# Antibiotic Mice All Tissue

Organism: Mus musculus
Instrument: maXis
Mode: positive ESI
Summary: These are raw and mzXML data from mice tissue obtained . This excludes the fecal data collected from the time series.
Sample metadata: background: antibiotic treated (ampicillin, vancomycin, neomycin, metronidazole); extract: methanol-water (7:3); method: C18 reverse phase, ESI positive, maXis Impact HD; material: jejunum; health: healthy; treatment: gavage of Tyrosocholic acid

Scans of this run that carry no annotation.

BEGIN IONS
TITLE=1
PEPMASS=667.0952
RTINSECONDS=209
143.1191 29
171.1122 18
187.0723 22
215.1054 22
227.0663 48
245.0736 36
258.1100 22
288.1166 29
316.1130 100
387.1517 65
END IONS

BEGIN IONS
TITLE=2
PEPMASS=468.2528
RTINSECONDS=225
84.0796 18
110.0681 11
145.0257 31
147.0441 19
177.0548 100
178.0565 11
203.1141 14
204.1031 28
234.1133 18
292.1976 19
END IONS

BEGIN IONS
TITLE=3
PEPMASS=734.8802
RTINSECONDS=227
101.0720 6
205.1143 6
229.1227 6
231.0619 7
231.0968 100
232.1016 18
372.1730 7
518.2540 8
644.0092 32
680.2716 6
END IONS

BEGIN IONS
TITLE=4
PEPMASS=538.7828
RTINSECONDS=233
104.0532 45
129.1017 100
130.1053 20
213.0904 21
215.1383 44
226.1171 24
227.1030 22
240.1326 21
260.1954 23
357.2500 31
END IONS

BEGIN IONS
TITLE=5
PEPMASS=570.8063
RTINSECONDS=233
86.0977 16
129.1013 100
147.1119 15
185.0895 16
213.0873 16
215.1369 18
226.1181 30
240.1339 22
244.1281 22
275.2031 20
END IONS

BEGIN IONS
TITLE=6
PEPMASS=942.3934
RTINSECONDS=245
231.0956 36
473.1765 30
501.1850 85
572.2249 54
643.2656 100
644.2626 34
756.3456 59
757.3412 30
855.4110 36
942.3984 77
END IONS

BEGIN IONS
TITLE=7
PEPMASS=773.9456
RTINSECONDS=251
126.0217 3
462.2663 19
463.2685 5
480.2760 100
481.2794 30
482.2774 9
498.2867 19
499.2914 6
516.2971 9
517.2999 3
END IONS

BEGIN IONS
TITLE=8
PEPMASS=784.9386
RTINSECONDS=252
462.2694 23
480.2769 100
481.2795 38
482.2760 7
498.2877 27
516.3012 13
517.3017 7
538.2786 69
539.2802 14
540.2817 6
END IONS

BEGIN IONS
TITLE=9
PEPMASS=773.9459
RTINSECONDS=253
126.0220 4
462.2670 21
463.2716 6
480.2776 100
481.2809 29
482.2790 8
498.2884 22
499.2903 7
516.3003 8
517.3038 3
END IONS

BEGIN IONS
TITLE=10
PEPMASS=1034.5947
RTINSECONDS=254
462.2691 20
463.2722 7
480.2798 100
481.2832 32
482.2808 9
498.2904 23
499.2931 7
516.3011 8
1031.5973 9
1032.6010 6
END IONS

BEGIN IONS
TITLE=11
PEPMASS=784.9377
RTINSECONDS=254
462.2677 20
463.2687 7
480.2788 100
481.2809 31
482.2787 9
498.2883 29
499.2896 10
516.2960 15
538.2791 52
539.2825 16
END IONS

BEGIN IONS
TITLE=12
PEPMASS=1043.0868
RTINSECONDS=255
480.2786 100
481.2849 33
498.2855 25
500.2888 10
516.3050 18
538.2802 57
539.2827 14
1031.5869 74
1032.5963 44
1033.5988 29
END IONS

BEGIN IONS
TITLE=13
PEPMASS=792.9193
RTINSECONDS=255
126.0207 8
337.2509 5
462.2661 25
463.2734 9
480.2740 100
481.2816 20
482.2723 8
498.2865 13
538.2831 18
539.2895 9
END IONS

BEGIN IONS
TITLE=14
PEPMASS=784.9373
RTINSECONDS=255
462.2669 19
463.2761 8
480.2774 100
481.2808 29
498.2887 26
499.2901 7
516.3027 16
517.3026 7
538.2813 62
539.2877 18
END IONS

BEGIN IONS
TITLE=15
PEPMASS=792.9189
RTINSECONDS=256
126.0205 10
355.2657 6
462.2674 28
463.2695 10
480.2776 100
481.2772 34
482.2798 7
498.2868 14
538.2849 18
539.2890 9
END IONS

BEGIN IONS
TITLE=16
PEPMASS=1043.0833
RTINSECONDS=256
462.2651 14
480.2771 100
481.2769 32
498.2846 32
516.2957 36
538.2745 55
539.2885 16
1031.5885 71
1032.5879 30
1033.6071 18
END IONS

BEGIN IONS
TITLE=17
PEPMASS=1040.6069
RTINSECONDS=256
480.2763 100
481.2805 28
482.2785 8
498.2867 38
516.3015 19
538.2797 23
539.2839 9
1031.5853 58
1032.5985 38
1033.6096 10
END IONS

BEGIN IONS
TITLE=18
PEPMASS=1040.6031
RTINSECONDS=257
462.2664 15
480.2746 100
481.2827 35
498.2874 43
499.2874 11
516.2973 31
538.2811 53
1031.5890 85
1032.5826 47
1033.5848 19
END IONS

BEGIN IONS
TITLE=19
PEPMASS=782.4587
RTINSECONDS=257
126.0230 6
462.2661 13
480.2770 100
481.2787 24
482.2751 8
498.2816 22
499.2929 11
516.2930 10
538.2778 50
539.2819 10
END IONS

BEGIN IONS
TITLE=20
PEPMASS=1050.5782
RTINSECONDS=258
480.2773 100
481.2837 22
498.2880 33
516.2979 32
532.3036 13
533.3225 16
538.2816 78
539.2793 23
1031.5916 45
1032.5897 38
END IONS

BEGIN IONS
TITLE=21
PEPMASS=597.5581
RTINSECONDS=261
120.0795 18
129.1036 18
199.1042 8
221.1268 100
222.1270 19
226.1516 12
249.1225 32
331.1619 14
462.2615 10
554.2390 19
END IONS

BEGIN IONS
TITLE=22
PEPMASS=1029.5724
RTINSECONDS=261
126.0216 6
462.2619 15
463.2687 5
478.2589 9
480.2755 60
481.2798 9
496.2716 100
497.2753 24
498.2835 19
514.2785 12
END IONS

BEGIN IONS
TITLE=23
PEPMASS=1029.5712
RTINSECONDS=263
462.2691 37
478.2703 16
480.2779 85
481.2772 17
496.2737 100
497.2711 36
498.2805 26
514.2857 33
515.2833 9
516.2922 12
END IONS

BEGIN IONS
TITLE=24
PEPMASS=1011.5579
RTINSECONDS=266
126.0228 12
204.0863 15
462.2674 10
463.2657 9
478.2691 19
480.2780 30
481.2734 14
496.2706 100
497.2698 41
498.2840 58
END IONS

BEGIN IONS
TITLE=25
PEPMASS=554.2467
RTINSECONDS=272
133.1036 5
137.0862 5
148.0038 11
169.0927 6
464.2715 5
500.2107 5
536.2484 19
537.2359 8
538.2504 8
554.2430 100
END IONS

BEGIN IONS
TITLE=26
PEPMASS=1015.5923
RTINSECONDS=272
337.2527 12
462.2675 100
463.2697 30
464.2745 15
480.2780 73
481.2801 19
498.2890 60
499.2924 18
516.3001 30
517.3003 7
END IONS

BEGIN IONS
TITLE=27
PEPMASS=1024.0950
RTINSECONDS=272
462.2669 35
480.2774 49
481.2778 12
498.2888 95
499.2913 33
516.2980 100
517.3014 26
1015.5985 38
1016.6097 23
1017.6068 17
END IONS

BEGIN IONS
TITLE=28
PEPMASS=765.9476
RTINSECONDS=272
337.2568 6
462.2695 100
463.2739 27
464.2778 13
480.2827 60
481.2859 14
498.2893 51
499.2941 15
516.3036 32
517.2997 10
END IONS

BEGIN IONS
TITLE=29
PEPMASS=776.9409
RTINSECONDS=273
337.2503 13
462.2654 100
463.2693 34
464.2668 12
480.2758 67
481.2785 24
498.2869 60
499.2894 22
516.2971 31
517.3008 13
END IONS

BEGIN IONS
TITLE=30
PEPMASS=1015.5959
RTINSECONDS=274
337.2548 12
462.2664 100
463.2691 40
464.2760 15
480.2761 88
481.2778 38
498.2896 95
499.2887 30
516.2947 28
517.3078 20
END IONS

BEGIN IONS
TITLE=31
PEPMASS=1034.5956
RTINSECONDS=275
462.2667 100
463.2697 34
480.2774 89
481.2805 28
498.2876 85
499.2903 27
516.2983 44
517.3019 13
1031.5903 18
1032.5924 12
END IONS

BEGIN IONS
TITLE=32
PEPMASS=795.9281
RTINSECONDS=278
337.2529 15
462.2685 100
463.2697 24
480.2770 70
481.2879 22
498.2845 26
499.2980 24
516.2991 46
538.2802 69
539.2878 19
END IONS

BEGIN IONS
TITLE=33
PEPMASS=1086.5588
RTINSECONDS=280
337.2553 26
462.2649 100
463.2783 29
464.2790 19
480.2775 29
481.2791 15
516.2918 16
1053.5574 16
1055.5764 15
1069.5229 20
END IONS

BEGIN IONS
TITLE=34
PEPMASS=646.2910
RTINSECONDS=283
144.0538 7
155.0833 15
181.0622 6
305.1641 6
338.2592 6
463.2691 7
537.2463 6
554.2429 100
555.2548 24
644.0096 8
END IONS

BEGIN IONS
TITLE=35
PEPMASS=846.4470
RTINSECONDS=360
119.0855 97
120.0851 9
129.0544 5
135.0797 43
147.0641 11
281.1372 28
415.2096 100
416.2123 32
417.2111 5
437.1939 54
END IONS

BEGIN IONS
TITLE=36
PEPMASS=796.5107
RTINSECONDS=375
104.1078 34
457.2310 47
458.2342 11
516.3045 100
517.3098 27
518.3061 6
END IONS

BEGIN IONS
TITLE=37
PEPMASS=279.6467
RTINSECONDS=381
86.0971 30
104.1058 36
112.9910 22
124.9990 80
172.9491 24
184.0742 100
190.9585 26
198.9672 23
216.9736 20
240.1001 50
END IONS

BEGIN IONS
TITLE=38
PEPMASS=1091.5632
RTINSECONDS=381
184.0722 14
216.0927 3
520.3407 100
521.3409 39
522.2967 3
522.3455 5
542.3226 24
543.3351 3
571.2883 3
610.3414 3
END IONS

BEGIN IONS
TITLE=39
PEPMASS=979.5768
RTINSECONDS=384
337.2723 23
361.2714 26
362.2726 7
460.2857 14
478.2938 81
479.3012 19
484.2861 18
485.2818 7
502.2939 100
503.2982 28
END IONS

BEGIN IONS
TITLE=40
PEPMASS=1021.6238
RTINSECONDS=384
184.0724 100
478.2919 8
502.2913 18
520.3384 70
521.3403 19
524.2704 28
526.2924 10
542.3137 8
544.3401 32
545.3398 9
END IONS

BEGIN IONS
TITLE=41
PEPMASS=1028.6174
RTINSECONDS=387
184.0741 19
508.3351 6
520.2820 7
520.3411 100
521.2783 8
521.3371 21
522.3373 6
542.3257 5
543.3185 4
553.2646 4
END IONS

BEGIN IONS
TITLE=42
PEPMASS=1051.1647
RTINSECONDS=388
104.1032 8
520.3346 100
521.3448 37
542.2777 14
542.3201 38
543.3372 16
544.3326 83
545.3481 40
1039.6624 22
1040.6779 11
END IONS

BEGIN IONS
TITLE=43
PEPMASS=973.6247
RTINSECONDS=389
104.1080 16
141.0684 3
146.9828 3
184.0704 20
313.2832 3
520.3388 100
521.3404 26
522.3328 6
542.3310 4
544.3287 3
END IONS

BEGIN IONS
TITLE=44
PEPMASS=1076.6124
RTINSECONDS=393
104.1052 9
146.9781 8
184.0733 15
459.2451 9
496.3477 16
518.3196 100
519.3306 17
520.3378 57
521.3510 13
542.3215 8
END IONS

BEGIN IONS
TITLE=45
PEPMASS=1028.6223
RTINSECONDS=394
184.0732 67
454.2929 8
476.2624 14
496.3409 23
497.3269 11
518.3163 100
519.3253 24
520.3348 36
521.3471 10
579.2621 10
END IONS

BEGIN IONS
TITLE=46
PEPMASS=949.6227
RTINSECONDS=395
184.0728 100
185.0759 5
478.3301 3
496.3378 98
497.3428 24
498.3435 5
END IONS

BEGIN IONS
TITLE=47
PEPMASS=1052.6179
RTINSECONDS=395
184.0734 100
185.0748 5
313.2697 8
454.2920 20
496.2755 6
496.3377 83
497.3418 24
498.3363 6
518.3138 7
546.3453 5
END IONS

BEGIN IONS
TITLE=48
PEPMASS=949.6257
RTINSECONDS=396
184.0735 100
185.0765 7
478.3307 3
496.3406 89
497.3437 30
498.2638 3
498.3509 4
END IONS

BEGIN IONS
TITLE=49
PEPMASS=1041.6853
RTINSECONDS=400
104.1080 12
184.0732 10
478.3293 4
496.3390 100
497.3414 26
518.3224 5
546.3544 92
547.3561 29
548.3594 4
1041.6879 49
END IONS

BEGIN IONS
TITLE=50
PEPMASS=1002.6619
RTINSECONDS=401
104.1073 8
496.2589 5
496.3381 100
497.3462 27
498.3444 7
518.3203 34
519.3229 11
991.6727 56
992.6766 26
993.6791 10
END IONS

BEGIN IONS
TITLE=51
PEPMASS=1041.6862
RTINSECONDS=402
104.1064 15
184.0734 14
496.3381 100
497.3407 28
498.3423 5
518.3159 5
546.3546 85
547.3575 27
548.3632 5
1041.6895 38
END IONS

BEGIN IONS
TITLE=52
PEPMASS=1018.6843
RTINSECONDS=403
184.0761 11
496.3411 100
497.3423 28
518.3210 28
519.3174 11
522.3503 27
1014.6586 19
1015.6684 18
1016.6729 11
1018.6948 51
END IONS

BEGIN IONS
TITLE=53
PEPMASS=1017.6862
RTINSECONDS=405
104.1078 24
184.0718 100
496.3372 79
497.3441 21
518.3219 8
520.3447 8
522.3517 78
523.3535 21
544.3425 10
1017.6892 30
END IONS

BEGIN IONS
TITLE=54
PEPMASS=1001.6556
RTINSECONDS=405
184.0719 100
185.0758 6
480.3077 5
518.3184 13
519.3250 7
520.3370 9
522.3533 94
523.3555 27
524.2780 3
524.3588 5
END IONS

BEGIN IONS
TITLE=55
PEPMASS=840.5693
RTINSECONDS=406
104.1077 5
146.9818 10
339.2895 3
483.2516 3
485.2647 39
486.2667 10
542.3198 5
544.3401 100
545.3428 26
546.3439 6
END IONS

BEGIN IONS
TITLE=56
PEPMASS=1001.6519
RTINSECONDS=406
104.1078 25
184.0731 58
459.2482 13
496.3341 12
518.3204 100
519.3241 20
520.3331 18
522.3506 52
523.3628 12
562.3747 6
END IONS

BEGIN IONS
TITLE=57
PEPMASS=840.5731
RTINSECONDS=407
104.1079 19
485.2622 34
486.2686 11
518.3151 8
542.3185 23
543.3156 10
544.2576 6
544.3387 100
545.3331 27
546.3470 14
END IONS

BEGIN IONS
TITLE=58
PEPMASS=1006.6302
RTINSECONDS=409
104.1062 12
184.0737 12
185.0815 2
496.3270 3
504.3497 4
518.3214 3
522.3577 100
523.3565 45
524.3582 11
544.3383 9
END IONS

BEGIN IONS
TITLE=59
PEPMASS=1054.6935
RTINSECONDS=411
104.1033 5
518.3247 4
522.3564 100
523.3589 28
524.3786 8
544.3380 31
545.3491 7
1043.7095 24
1044.7150 15
1045.7189 5
END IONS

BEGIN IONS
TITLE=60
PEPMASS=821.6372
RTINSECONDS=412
104.1066 20
184.0726 36
185.0759 3
504.3489 4
505.3435 4
520.3384 2
522.2577 2
522.3536 100
523.3587 36
524.3664 7
END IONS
